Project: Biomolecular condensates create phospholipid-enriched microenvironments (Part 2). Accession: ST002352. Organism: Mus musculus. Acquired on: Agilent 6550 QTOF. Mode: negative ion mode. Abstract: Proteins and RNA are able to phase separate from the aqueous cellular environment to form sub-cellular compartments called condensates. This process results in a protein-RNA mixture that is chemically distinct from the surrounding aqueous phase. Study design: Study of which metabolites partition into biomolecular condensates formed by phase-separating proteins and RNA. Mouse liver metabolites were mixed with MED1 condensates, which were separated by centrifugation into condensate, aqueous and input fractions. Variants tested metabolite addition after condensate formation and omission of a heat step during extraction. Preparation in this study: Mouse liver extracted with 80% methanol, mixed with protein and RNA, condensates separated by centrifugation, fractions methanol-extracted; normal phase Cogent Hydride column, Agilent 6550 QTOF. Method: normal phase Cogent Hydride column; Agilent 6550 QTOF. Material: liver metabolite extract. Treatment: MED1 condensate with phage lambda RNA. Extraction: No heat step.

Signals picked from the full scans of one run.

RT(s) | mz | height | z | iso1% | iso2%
138 | 111.019 | 3.8e4 | - | - | -
138 | 361.997 | 3.0e4 | - | - | -
138 | 218.989 | 2.8e4 | - | - | -
138 | 458.999 | 2.5e4 | - | - | -
138 | 370.116 | 2.5e4 | - | - | -
138 | 325.180 | 2.3e4 | - | - | -
138 | 235.923 | 1.7e4 | - | - | -
138 | 332.676 | 1.5e4 | - | - | -
138 | 262.998 | 1.5e4 | - | - | -
138 | 241.574 | 1.5e4 | - | - | -
138 | 303.083 | 1.5e4 | - | - | -
138 | 256.236 | 1.4e4 | - | - | -
138 | 348.003 | 1.4e4 | - | - | -
138 | 207.000 | 1.4e4 | - | - | -
138 | 143.108 | 1.3e4 | - | - | -
138 | 320.005 | 1.2e4 | - | - | -
139 | 182.030 | 3.4e4 | - | - | -
139 | 330.004 | 1.6e4 | - | - | -
139 | 379.252 | 1.6e4 | - | - | -
139 | 302.010 | 1.6e4 | - | - | -
140 | 401.106 | 3.1e4 | - | - | -
140 | 114.031 | 2.6e4 | - | - | -
140 | 331.037 | 1.9e4 | - | - | -
140 | 118.928 | 1.8e4 | - | - | -
140 | 213.055 | 1.8e4 | - | - | -
140 | 503.008 | 1.6e4 | - | - | -
140 | 290.012 | 1.6e4 | - | - | -
140 | 131.035 | 1.6e4 | - | - | -
140 | 225.001 | 1.5e4 | - | - | -
140 | 384.012 | 1.5e4 | - | - | -
140 | 228.161 | 1.4e4 | - | - | -
140 | 171.139 | 1.4e4 | - | - | -
140 | 202.108 | 1.3e4 | - | - | -
140 | 339.198 | 1.3e4 | - | - | -
141 | 331.000 | 1.8e4 | - | - | -
141 | 108.487 | 1.8e4 | - | - | -
141 | 543.139 | 1.4e4 | - | - | -
141 | 250.997 | 1.3e4 | - | - | -
142 | 121.030 | 1.5e4 | - | - | -
142 | 394.011 | 1.5e4 | - | - | -
143 | 184.008 | 3.1e4 | - | - | -
143 | 146.989 | 2.0e4 | - | - | -
143 | 193.013 | 1.6e4 | - | - | -
144 | 590.150 | 2.9e4 | - | - | -
144 | 373.008 | 2.4e4 | - | - | -
144 | 154.018 | 1.9e4 | - | - | -
144 | 401.008 | 1.6e4 | - | - | -
144 | 270.004 | 1.5e4 | - | - | -
145 | 242.988 | 2.8e4 | - | - | -
145 | 469.006 | 1.8e4 | - | - | -
145 | 451.011 | 1.4e4 | - | - | -
146 | 548.022 | 1.9e4 | - | - | -
146 | 182.994 | 1.8e4 | - | - | -
147 | 473.029 | 4.4e4 | - | - | -
147 | 94.981 | 3.6e4 | - | - | -
147 | 114.934 | 3.2e4 | - | - | -
147 | 124.008 | 3.2e4 | - | - | -
147 | 280.992 | 1.9e4 | - | - | -
147 | 339.008 | 1.7e4 | - | - | -
148 | 474.024 | 1.6e4 | - | - | -
149 | 196.905 | 2.0e4 | - | - | -
149 | 192.911 | 1.7e4 | - | - | -
150 | 213.014 | 2.3e4 | - | - | -
150 | 307.103 | 1.7e4 | - | - | -
151 | 289.001 | 1.5e4 | - | - | -
152 | 307.003 | 1.7e4 | - | - | -
153 | 250.953 | 3.7e4 | - | - | -
153 | 491.001 | 1.8e4 | - | - | -
154 | 336.899 | 4.2e4 | - | - | -
154 | 258.922 | 2.1e4 | - | - | -
155 | 96.961 | 1.9e4 | - | - | -
156 | 39.004 | 3.9e4 | - | - | -
156 | 215.067 | 1.9e4 | - | - | -
156 | 182.997 | 1.8e4 | - | - | -
157 | 178.051 | 2.0e4 | - | - | -
157 | 238.986 | 1.9e4 | - | - | -
158 | 219.489 | 3.3e4 | - | - | -
158 | 131.035 | 2.7e4 | - | - | -
158 | 290.018 | 2.5e4 | - | - | -
158 | 159.066 | 2.0e4 | - | - | -
158 | 129.056 | 1.9e4 | - | - | -
158 | 351.221 | 1.7e4 | - | - | -
159 | 272.994 | 4.5e4 | - | - | -
159 | 235.923 | 3.1e4 | - | - | -
159 | 330.041 | 2.8e4 | - | - | -
159 | 272.001 | 1.7e4 | - | - | -
159 | 185.155 | 1.6e4 | - | - | -
160 | 158.106 | 3.8e4 | - | - | -
160 | 503.268 | 3.1e4 | - | - | -
160 | 123.545 | 2.7e4 | - | - | -
160 | 143.082 | 2.5e4 | - | - | -
160 | 171.139 | 2.4e4 | - | - | -
160 | 227.202 | 2.4e4 | - | - | -
160 | 143.108 | 2.3e4 | - | - | -
160 | 199.171 | 2.1e4 | - | - | -
160 | 295.890 | 2.1e4 | - | - | -
160 | 379.252 | 2.1e4 | - | - | -
160 | 269.249 | 2.0e4 | - | - | -
160 | 241.218 | 1.9e4 | - | - | -
160 | 213.186 | 1.9e4 | - | - | -
160 | 503.009 | 1.9e4 | - | - | -
160 | 297.280 | 1.7e4 | - | - | -
160 | 352.858 | 1.7e4 | - | - | -
161 | 151.061 | 4.3e4 | - | - | -
161 | 132.924 | 4.2e4 | - | - | -
161 | 463.188 | 3.4e4 | 2 | 45 | -
161 | 325.174 | 2.7e4 | - | - | -
161 | 334.063 | 2.5e4 | - | - | -
161 | 157.124 | 2.1e4 | - | - | -
161 | 256.236 | 1.7e4 | - | - | -
162 | 127.016 | 3.0e4 | - | - | -
162 | 88.004 | 2.6e4 | - | - | -
162 | 132.996 | 2.0e4 | - | - | -
162 | 307.098 | 1.8e4 | - | - | -
163 | 212.980 | 1.8e4 | - | - | -
163 | 349.006 | 1.5e4 | - | - | -
164 | 167.021 | 2.0e4 | - | - | -
165 | 234.996 | 3.0e4 | - | - | -
165 | 188.000 | 1.7e4 | - | - | -
166 | 165.040 | 2.7e4 | - | - | -
166 | 481.131 | 2.5e4 | - | - | -
166 | 489.121 | 1.6e4 | - | - | -
166 | 399.009 | 1.5e4 | - | - | -
166 | 523.009 | 1.4e4 | - | - | -
167 | 113.025 | 2.2e4 | - | - | -
168 | 257.942 | 1.7e4 | - | - | -
169 | 176.999 | 2.7e4 | - | - | -
169 | 213.002 | 1.6e4 | - | - | -
169 | 449.098 | 1.6e4 | - | - | -
169 | 375.006 | 1.5e4 | - | - | -
170 | 71.014 | 3.0e4 | - | - | -
170 | 238.019 | 2.3e4 | - | - | -
170 | 272.957 | 1.5e4 | - | - | -
170 | 236.003 | 1.5e4 | - | - | -
170 | 72.993 | 1.4e4 | - | - | -
170 | 660.040 | 1.3e4 | - | - | -
171 | 358.039 | 2.1e4 | - | - | -
171 | 339.009 | 1.6e4 | - | - | -
171 | 419.009 | 1.4e4 | - | - | -
171 | 505.012 | 1.4e4 | - | - | -
173 | 475.101 | 1.6e4 | - | - | -
173 | 426.999 | 1.5e4 | - | - | -
173 | 645.086 | 1.4e4 | - | - | -
173 | 302.010 | 1.4e4 | - | - | -
174 | 437.015 | 2.2e4 | - | - | -
174 | 317.045 | 2.0e4 | - | - | -
174 | 361.021 | 1.7e4 | - | - | -
175 | 320.994 | 1.8e4 | - | - | -
175 | 126.905 | 1.7e4 | - | - | -
176 | 254.997 | 1.8e4 | - | - | -
176 | 491.003 | 1.5e4 | - | - | -
176 | 469.007 | 1.4e4 | - | - | -
176 | 455.010 | 1.4e4 | - | - | -
177 | 262.993 | 2.5e4 | - | - | -
177 | 356.990 | 2.3e4 | - | - | -
177 | 481.018 | 1.4e4 | - | - | -
179 | 125.001 | 2.1e4 | - | - | -
179 | 278.004 | 1.6e4 | - | - | -
180 | 334.054 | 2.5e4 | - | - | -
180 | 357.098 | 2.4e4 | - | - | -
180 | 44.997 | 1.9e4 | - | - | -
180 | 208.935 | 1.8e4 | - | - | -
180 | 467.007 | 1.4e4 | - | - | -
180 | 403.000 | 1.4e4 | - | - | -
181 | 431.011 | 1.4e4 | - | - | -
182 | 271.990 | 1.9e4 | - | - | -
183 | 387.024 | 2.8e4 | - | - | -
183 | 186.046 | 2.6e4 | - | - | -
183 | 115.944 | 2.3e4 | - | - | -
184 | 287.993 | 3.0e4 | - | - | -
184 | 334.063 | 2.4e4 | - | - | -
184 | 196.905 | 2.2e4 | - | - | -
184 | 238.984 | 1.9e4 | - | - | -
185 | 290.013 | 3.9e4 | - | - | -
185 | 185.009 | 3.6e4 | - | - | -
185 | 269.983 | 2.9e4 | - | - | -
185 | 468.995 | 2.4e4 | - | - | -
186 | 622.133 | 2.1e4 | - | - | -
186 | 503.091 | 1.8e4 | - | - | -
187 | 192.912 | 2.0e4 | - | - | -
187 | 119.035 | 1.9e4 | - | - | -
188 | 192.051 | 4.3e4 | - | - | -
188 | 184.995 | 3.0e4 | - | - | -
188 | 289.273 | 2.4e4 | - | - | -
189 | 260.023 | 2.6e4 | - | - | -
194 | 149.046 | 3.7e4 | - | - | -
194 | 127.002 | 2.0e4 | - | - | -
196 | 301.006 | 3.8e4 | - | - | -
196 | 199.038 | 2.3e4 | - | - | -
197 | 223.025 | 2.8e4 | - | - | -
200 | 463.188 | 2.5e4 | - | - | -
201 | 325.178 | 2.0e4 | - | - | -
203 | 369.007 | 2.6e4 | - | - | -
206 | 311.902 | 2.8e4 | - | - | -
207 | 80.965 | 2.5e4 | - | - | -
207 | 294.988 | 2.5e4 | - | - | -
208 | 294.890 | 3.5e4 | - | - | -
208 | 193.036 | 2.5e4 | - | - | -
209 | 312.900 | 2.3e4 | - | - | -
211 | 165.017 | 3.3e4 | - | - | -
212 | 347.004 | 2.8e4 | - | - | -
213 | 158.106 | 2.9e4 | - | - | -
214 | 337.078 | 3.6e4 | - | - | -
214 | 146.042 | 2.3e4 | - | - | -
217 | 215.067 | 2.1e4 | - | - | -
218 | 343.082 | 3.4e4 | - | - | -
219 | 333.037 | 4.2e4 | - | - | -
219 | 302.996 | 2.3e4 | - | - | -
219 | 88.004 | 2.2e4 | - | - | -
220 | 151.014 | 3.7e4 | - | - | -
222 | 190.036 | 3.6e4 | - | - | -
224 | 255.233 | 3.3e4 | - | - | -
224 | 283.264 | 2.9e4 | - | - | -
228 | 533.102 | 4.3e4 | - | - | -
228 | 105.019 | 2.7e4 | - | - | -
232 | 447.137 | 4.3e4 | - | - | -
237 | 324.130 | 2.5e4 | - | - | -
242 | 103.004 | 2.9e4 | - | - | -
243 | 118.981 | 4.2e4 | - | - | -
243 | 239.078 | 4.2e4 | - | - | -
244 | 85.029 | 3.0e4 | - | - | -
245 | 401.076 | 4.5e4 | - | - | -
245 | 87.009 | 3.9e4 | - | - | -
245 | 262.972 | 3.1e4 | - | - | -
245 | 376.976 | 2.6e4 | - | - | -
245 | 361.008 | 2.5e4 | - | - | -
246 | 463.188 | 4.2e4 | - | - | -
246 | 239.023 | 4.2e4 | - | - | -
246 | 193.036 | 3.2e4 | - | - | -
246 | 131.035 | 2.8e4 | - | - | -
246 | 165.040 | 2.7e4 | - | - | -
248 | 36.965 | 2.6e4 | - | - | -
250 | 154.949 | 3.5e4 | - | - | -
261 | 226.996 | 2.6e4 | - | - | -
263 | 294.984 | 2.8e4 | - | - | -
266 | 252.998 | 2.2e4 | - | - | -
268 | 383.101 | 4.1e4 | - | - | -
268 | 197.056 | 2.8e4 | - | - | -
273 | 347.004 | 2.5e4 | - | - | -
275 | 282.085 | 4.2e4 | - | - | -
275 | 39.004 | 3.3e4 | - | - | -
277 | 241.011 | 2.7e4 | - | - | -
278 | 192.991 | 2.7e4 | - | - | -
283 | 180.990 | 2.4e4 | - | - | -
284 | 244.989 | 2.5e4 | - | - | -
285 | 134.895 | 2.8e4 | - | - | -
287 | 255.233 | 4.1e4 | - | - | -
290 | 114.934 | 3.3e4 | - | - | -
290 | 252.998 | 2.5e4 | - | - | -
293 | 195.906 | 3.3e4 | - | - | -
293 | 293.892 | 3.1e4 | - | - | -
294 | 220.989 | 3.3e4 | - | - | -
295 | 605.156 | 4.2e4 | - | - | -
295 | 283.264 | 3.2e4 | - | - | -
296 | 165.019 | 2.5e4 | - | - | -
298 | 294.890 | 2.4e4 | - | - | -
300 | 88.004 | 2.6e4 | - | - | -
306 | 143.082 | 3.0e4 | - | - | -
307 | 616.104 | 2.9e4 | - | - | -
309 | 241.011 | 2.9e4 | - | - | -
313 | 860.195 | 4.4e4 | - | - | -
313 | 168.015 | 4.3e4 | - | - | -
325 | 123.545 | 3.2e4 | - | - | -
330 | 605.156 | 4.3e4 | - | - | -
331 | 333.038 | 4.1e4 | - | - | -
336 | 39.004 | 2.4e4 | - | - | -
337 | 573.128 | 2.7e4 | - | - | -
339 | 194.997 | 2.7e4 | - | - | -
346 | 194.992 | 2.7e4 | - | - | -
356 | 194.992 | 2.6e4 | - | - | -
370 | 168.988 | 3.0e4 | - | - | -
374 | 130.993 | 2.5e4 | - | - | -
385 | 458.120 | 4.1e4 | - | - | -
390 | 191.020 | 2.7e4 | - | - | -
392 | 305.045 | 3.7e4 | - | - | -
399 | 499.051 | 4.2e4 | - | - | -
399 | 749.080 | 3.5e4 | - | - | -
400 | 874.094 | 4.1e4 | - | - | -
416 | 289.458 | 4.3e4 | - | - | -
425 | 195.052 | 3.6e4 | - | - | -
431 | 203.104 | 2.5e4 | - | - | -
434 | 289.667 | 2.7e4 | - | - | -
439 | 224.024 | 3.7e4 | - | - | -
439 | 188.982 | 2.6e4 | - | - | -
457 | 389.050 | 3.1e4 | - | - | -
460 | 172.958 | 2.7e4 | - | - | -
465 | 324.094 | 3.0e4 | - | - | -
469 | 289.526 | 4.2e4 | - | - | -
486 | 565.128 | 3.0e4 | - | - | -
495 | 282.021 | 2.9e4 | - | - | -
498 | 393.012 | 3.6e4 | - | - | -
499 | 389.015 | 3.0e4 | - | - | -
500 | 352.052 | 4.1e4 | - | - | -
504 | 650.057 | 2.7e4 | - | - | -
508 | 145.540 | 3.1e4 | - | - | -
509 | 282.066 | 2.5e4 | - | - | -
510 | 130.052 | 2.8e4 | - | - | -
512 | 331.556 | 4.3e4 | - | - | -
512 | 68.996 | 3.9e4 | - | - | -
512 | 127.077 | 2.5e4 | - | - | -
515 | 148.044 | 3.5e4 | - | - | -
516 | 268.050 | 4.2e4 | - | - | -
516 | 89.025 | 3.2e4 | - | - | -
517 | 235.993 | 2.9e4 | - | - | -
517 | 622.133 | 2.4e4 | - | - | -
519 | 162.983 | 3.4e4 | - | - | -
519 | 118.993 | 2.5e4 | - | - | -
520 | 560.078 | 2.4e4 | - | - | -
521 | 251.004 | 3.6e4 | - | - | -
523 | 607.133 | 2.6e4 | - | - | -
524 | 640.139 | 4.3e4 | - | - | -
524 | 195.906 | 3.0e4 | - | - | -
526 | 170.992 | 2.3e4 | - | - | -
526 | 244.987 | 2.1e4 | - | - | -
527 | 99.009 | 3.9e4 | - | - | -
527 | 447.035 | 2.1e4 | - | - | -
529 | 289.960 | 2.4e4 | - | - | -
530 | 188.982 | 3.6e4 | - | - | -
530 | 250.003 | 2.6e4 | - | - | -
530 | 220.989 | 2.1e4 | - | - | -
530 | 130.993 | 2.1e4 | - | - | -
531 | 146.046 | 4.0e4 | - | - | -
532 | 144.994 | 4.1e4 | - | - | -
533 | 252.998 | 2.3e4 | - | - | -
534 | 289.275 | 3.5e4 | - | - | -
534 | 864.576 | 3.4e4 | - | - | -
535 | 94.995 | 3.2e4 | - | - | -
535 | 370.062 | 2.9e4 | - | - | -
535 | 61.988 | 2.5e4 | - | - | -
536 | 840.575 | 3.3e4 | - | - | -
536 | 138.985 | 3.1e4 | - | - | -
536 | 342.004 | 2.0e4 | - | - | -
537 | 276.047 | 3.5e4 | - | - | -
537 | 94.981 | 2.8e4 | - | - | -
540 | 129.019 | 2.9e4 | - | - | -
540 | 242.987 | 2.8e4 | - | - | -
540 | 173.005 | 2.5e4 | - | - | -
541 | 536.826 | 2.0e4 | - | - | -
545 | 174.089 | 4.2e4 | - | - | -
545 | 378.098 | 3.1e4 | - | - | -
545 | 323.033 | 2.6e4 | - | - | -
545 | 244.058 | 1.9e4 | - | - | -
545 | 192.991 | 1.4e4 | - | - | -
546 | 523.820 | 3.5e4 | 2 | 61 | -
547 | 300.022 | 1.5e4 | - | - | -
547 | 509.312 | 1.5e4 | - | - | -
548 | 326.993 | 1.5e4 | - | - | -
549 | 287.984 | 3.8e4 | - | - | -
549 | 128.035 | 3.6e4 | - | - | -
549 | 170.046 | 2.6e4 | - | - | -
549 | 144.067 | 2.5e4 | - | - | -
549 | 401.998 | 1.6e4 | - | - | -
550 | 596.022 | 1.3e4 | - | - | -
550 | 404.043 | 1.2e4 | - | - | -
551 | 294.986 | 1.4e4 | - | - | -
551 | 417.011 | 8.6e3 | - | - | -
552 | 605.147 | 3.0e4 | - | - | -
552 | 613.140 | 2.8e4 | - | - | -
552 | 427.003 | 1.2e4 | - | - | -
552 | 145.540 | 1.1e4 | - | - | -
552 | 243.087 | 9.7e3 | - | - | -
553 | 178.072 | 3.0e4 | - | - | -
553 | 161.045 | 1.7e4 | - | - | -
553 | 156.029 | 1.0e4 | - | - | -
554 | 1034.992 | 3.5e4 | - | - | -
554 | 270.066 | 2.7e4 | - | - | -
554 | 92.996 | 1.2e4 | - | - | -
554 | 236.003 | 8.6e3 | - | - | -
555 | 88.040 | 3.0e4 | - | - | -
555 | 428.042 | 2.3e4 | - | - | -
555 | 302.995 | 1.4e4 | - | - | -
555 | 142.995 | 1.1e4 | - | - | -
555 | 99.009 | 9.5e3 | - | - | -
555 | 331.022 | 9.1e3 | - | - | -
555 | 196.984 | 7.3e3 | - | - | -
556 | 202.073 | 2.2e4 | - | - | -
556 | 408.052 | 1.7e4 | - | - | -
556 | 435.083 | 1.2e4 | - | - | -
556 | 165.020 | 1.1e4 | - | - | -
556 | 306.000 | 1.1e4 | - | - | -
556 | 280.989 | 8.8e3 | - | - | -
556 | 191.037 | 8.6e3 | - | - | -
557 | 319.008 | 4.1e4 | 1 | 23 | 52
557 | 417.073 | 3.9e4 | 1 | 28 | -
557 | 254.913 | 3.2e4 | - | - | -
557 | 170.992 | 2.2e4 | - | - | -
557 | 39.004 | 1.6e4 | - | - | -
557 | 212.059 | 1.6e4 | - | - | -
557 | 376.992 | 1.4e4 | - | - | -
557 | 230.990 | 1.2e4 | - | - | -
557 | 550.129 | 1.1e4 | - | - | -
557 | 441.004 | 1.0e4 | - | - | -
557 | 403.004 | 9.7e3 | - | - | -
557 | 182.995 | 9.1e3 | - | - | -
558 | 290.036 | 3.5e4 | - | - | -
558 | 255.233 | 2.9e4 | - | - | -
558 | 229.046 | 2.8e4 | - | - | -
558 | 249.977 | 1.8e4 | - | - | -
558 | 668.192 | 1.8e4 | - | - | -
558 | 270.988 | 1.5e4 | - | - | -
